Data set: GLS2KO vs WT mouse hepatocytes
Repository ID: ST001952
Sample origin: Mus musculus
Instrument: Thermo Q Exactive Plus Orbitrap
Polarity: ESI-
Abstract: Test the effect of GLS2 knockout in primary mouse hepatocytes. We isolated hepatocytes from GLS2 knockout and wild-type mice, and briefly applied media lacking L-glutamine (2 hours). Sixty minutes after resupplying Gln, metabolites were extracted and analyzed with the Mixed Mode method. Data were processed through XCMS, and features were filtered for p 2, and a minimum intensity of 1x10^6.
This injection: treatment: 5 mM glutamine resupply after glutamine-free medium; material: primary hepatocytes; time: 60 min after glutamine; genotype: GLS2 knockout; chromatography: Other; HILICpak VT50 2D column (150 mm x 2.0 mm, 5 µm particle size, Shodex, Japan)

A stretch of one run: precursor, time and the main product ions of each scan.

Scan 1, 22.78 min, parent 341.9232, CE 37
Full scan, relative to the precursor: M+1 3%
126.9053 (100)

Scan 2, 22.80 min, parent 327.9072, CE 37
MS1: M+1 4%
126.9052 (100)

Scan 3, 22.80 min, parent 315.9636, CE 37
100.9463 (100)
98.9491 (9)
72.1300 (7)
255.5375 (5)
54.5982 (4)
275.3606 (4)
192.6603 (4)
66.9387 (3)
146.4212 (3)

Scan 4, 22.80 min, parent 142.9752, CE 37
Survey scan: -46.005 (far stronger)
78.4325 (100)
71.7422 (99)
51.9190 (96)
70.6618 (88)
119.9587 (87)

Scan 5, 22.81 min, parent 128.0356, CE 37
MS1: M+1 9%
128.0355 (100)
68.5659 (12)
92.7659 (11)
75.3018 (11)
84.9510 (10)

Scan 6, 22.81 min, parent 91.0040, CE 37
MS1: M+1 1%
70.7923 (100)
54.0668 (11)
74.9827 (11)
69.0031 (10)

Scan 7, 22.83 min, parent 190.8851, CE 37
190.8855 (100)
174.8904 (45)
71.1134 (16)
141.4870 (3)
56.8259 (3)
75.1454 (2)
92.8502 (2)
80.7244 (2)

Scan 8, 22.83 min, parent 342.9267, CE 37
126.9054 (100)
171.0068 (53)
78.9593 (45)
70.9357 (22)
299.1978 (4)
96.9694 (4)
247.0427 (4)
194.2193 (3)

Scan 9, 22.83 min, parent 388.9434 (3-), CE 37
171.0067 (100)
78.9592 (96)
290.9652 (92)
198.9178 (31)
946.3471 (8)
623.6712 (8)
56.9172 (8)
60.7034 (7)
84.4725 (7)
171.1561 (7)
56.2346 (6)

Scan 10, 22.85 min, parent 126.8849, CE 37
126.9053 (100)

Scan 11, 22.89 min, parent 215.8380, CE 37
215.8380 (100)
126.9054 (49)
71.1794 (20)
97.3830 (5)
128.2094 (4)
72.3343 (4)
77.6408 (4)
210.0741 (4)
84.5778 (4)
73.7864 (4)
58.1786 (4)

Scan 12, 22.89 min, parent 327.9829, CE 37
126.9053 (100)

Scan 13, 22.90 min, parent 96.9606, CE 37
78.9593 (100)

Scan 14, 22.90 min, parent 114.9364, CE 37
114.9364 (100)
111.0297 (8)
77.7936 (8)
75.0881 (8)
88.4642 (8)
61.6905 (7)
68.8207 (7)

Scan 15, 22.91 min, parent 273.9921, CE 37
98.9495 (100)
100.9464 (86)
181.6924 (7)
117.2010 (6)
146.7629 (6)
139.1688 (6)
130.8180 (6)
152.3836 (6)

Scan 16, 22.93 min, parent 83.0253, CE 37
83.0252 (100)
71.3984 (39)
70.2073 (8)
60.0290 (8)
56.5347 (8)
52.6028 (7)
64.8036 (7)
52.8377 (6)

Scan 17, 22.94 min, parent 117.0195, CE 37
73.0297 (100)
117.0210 (15)

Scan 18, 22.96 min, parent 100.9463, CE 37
100.9464 (100)
84.9514 (4)

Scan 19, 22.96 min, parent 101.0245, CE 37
84.9514 (100)

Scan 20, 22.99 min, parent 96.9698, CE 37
78.9592 (100)
96.9698 (12)

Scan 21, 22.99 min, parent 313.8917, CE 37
98.9493 (100)
126.9054 (35)

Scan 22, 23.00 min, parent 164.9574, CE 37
96.9698 (100)
78.9593 (53)
121.0298 (10)

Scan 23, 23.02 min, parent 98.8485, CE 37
82.9543 (100)

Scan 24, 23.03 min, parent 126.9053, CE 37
126.9053 (100)

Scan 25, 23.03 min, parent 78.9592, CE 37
78.9592 (100)
62.9641 (1)

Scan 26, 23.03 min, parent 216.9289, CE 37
96.9698 (100)
78.9592 (66)
198.9185 (14)

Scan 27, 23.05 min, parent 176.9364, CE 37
78.9592 (100)
158.9258 (23)
176.9365 (23)

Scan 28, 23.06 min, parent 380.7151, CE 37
126.9054 (100)
380.7157 (13)

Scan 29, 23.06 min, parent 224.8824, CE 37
126.9054 (100)
71.2471 (3)

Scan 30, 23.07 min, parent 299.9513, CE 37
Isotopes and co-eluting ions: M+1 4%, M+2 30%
98.9492 (100)
126.9052 (4)

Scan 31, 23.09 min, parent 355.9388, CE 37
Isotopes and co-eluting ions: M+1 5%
126.9052 (100)

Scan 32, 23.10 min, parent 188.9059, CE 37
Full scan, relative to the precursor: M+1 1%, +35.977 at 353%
126.9052 (100)
72.3968 (29)
181.5302 (22)
147.0758 (21)
51.4818 (21)
98.5690 (21)
72.4002 (20)
169.8826 (20)
120.6408 (19)
112.2039 (19)

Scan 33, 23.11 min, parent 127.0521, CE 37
126.9053 (100)
127.0493 (1)

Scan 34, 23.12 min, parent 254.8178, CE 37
126.9053 (100)
254.8180 (12)

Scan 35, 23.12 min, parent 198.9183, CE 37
78.9592 (100)
198.9187 (5)

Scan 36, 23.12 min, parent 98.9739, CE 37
82.9543 (100)
80.9635 (12)

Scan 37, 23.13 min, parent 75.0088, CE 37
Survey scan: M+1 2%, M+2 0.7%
75.0089 (100)
72.9932 (8)

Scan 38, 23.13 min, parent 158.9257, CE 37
158.9258 (100)
78.9592 (94)
72.1925 (9)
67.2857 (6)
117.5363 (5)
72.3665 (5)
59.9303 (5)

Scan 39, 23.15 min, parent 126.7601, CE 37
126.9054 (100)
127.0499 (1)

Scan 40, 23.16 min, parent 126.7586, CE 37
126.9054 (100)
127.0479 (1)

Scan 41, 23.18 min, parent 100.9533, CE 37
84.9514 (100)

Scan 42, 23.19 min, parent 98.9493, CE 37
98.9493 (100)
82.9544 (5)

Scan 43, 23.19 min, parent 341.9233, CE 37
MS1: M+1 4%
126.9054 (100)

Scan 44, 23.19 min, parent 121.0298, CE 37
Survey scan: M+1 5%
121.0299 (100)
94.6573 (73)
61.5332 (71)
76.4650 (71)
72.5349 (65)
59.0271 (62)

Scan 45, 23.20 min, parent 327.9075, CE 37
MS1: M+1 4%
126.9054 (100)

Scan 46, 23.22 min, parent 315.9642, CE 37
100.9462 (100)
98.9491 (52)
72.3400 (7)
112.8117 (4)

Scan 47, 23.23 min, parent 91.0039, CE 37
70.7947 (100)
70.7905 (71)
89.3454 (20)
74.3074 (18)

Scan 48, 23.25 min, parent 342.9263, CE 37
126.9054 (100)
171.0071 (27)
78.9593 (17)
70.9375 (12)
98.9497 (3)

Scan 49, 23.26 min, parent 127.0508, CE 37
126.9054 (100)
127.0472 (1)

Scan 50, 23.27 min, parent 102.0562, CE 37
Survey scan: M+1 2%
101.9507 (100)

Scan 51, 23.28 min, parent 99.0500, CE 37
82.9543 (100)

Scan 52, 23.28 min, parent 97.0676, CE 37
78.9592 (100)

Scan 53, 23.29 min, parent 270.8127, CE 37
126.9053 (100)
71.2359 (6)
97.3834 (4)

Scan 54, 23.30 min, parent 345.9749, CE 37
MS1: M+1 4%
100.9464 (100)
71.4190 (21)
171.0075 (10)
110.1632 (10)
61.5561 (9)
152.6905 (8)

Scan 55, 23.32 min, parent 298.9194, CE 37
126.9053 (100)
143.3528 (5)
58.7387 (5)
59.2687 (5)
86.6637 (5)
60.7864 (5)

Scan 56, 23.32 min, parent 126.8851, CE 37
126.9054 (100)

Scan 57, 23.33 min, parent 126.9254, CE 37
126.9054 (100)
127.0497 (1)

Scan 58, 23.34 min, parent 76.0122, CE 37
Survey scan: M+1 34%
76.0122 (100)
52.5575 (10)
70.8526 (9)

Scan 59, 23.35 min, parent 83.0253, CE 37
83.0254 (100)
72.3982 (14)

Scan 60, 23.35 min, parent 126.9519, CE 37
126.9054 (100)
127.0500 (1)

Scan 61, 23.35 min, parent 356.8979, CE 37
126.9054 (100)
347.0323 (3)

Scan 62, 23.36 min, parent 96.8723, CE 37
78.9592 (100)

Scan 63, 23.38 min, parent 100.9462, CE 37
100.9463 (100)
84.9514 (4)

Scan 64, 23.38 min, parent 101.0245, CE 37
84.9514 (100)

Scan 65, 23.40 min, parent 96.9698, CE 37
78.9592 (100)
96.9698 (13)

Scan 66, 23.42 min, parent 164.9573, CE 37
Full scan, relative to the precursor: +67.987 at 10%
96.9698 (100)
78.9592 (44)

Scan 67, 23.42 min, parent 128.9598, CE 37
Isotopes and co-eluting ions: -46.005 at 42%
72.5579 (100)
71.1037 (66)
120.5104 (59)
72.5945 (57)
126.5203 (53)

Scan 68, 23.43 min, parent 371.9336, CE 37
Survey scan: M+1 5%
126.9053 (100)

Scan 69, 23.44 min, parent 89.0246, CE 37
89.0249 (100)
71.8069 (90)
71.8030 (47)

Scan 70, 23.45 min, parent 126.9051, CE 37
126.9052 (100)

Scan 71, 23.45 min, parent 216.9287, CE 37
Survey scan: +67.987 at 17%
96.9698 (100)
78.9593 (59)
198.9184 (15)

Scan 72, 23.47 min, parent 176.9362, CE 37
78.9592 (100)
158.9258 (27)
176.9364 (27)

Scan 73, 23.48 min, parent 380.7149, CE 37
126.9053 (100)
380.7155 (13)

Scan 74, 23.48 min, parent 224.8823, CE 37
126.9053 (100)
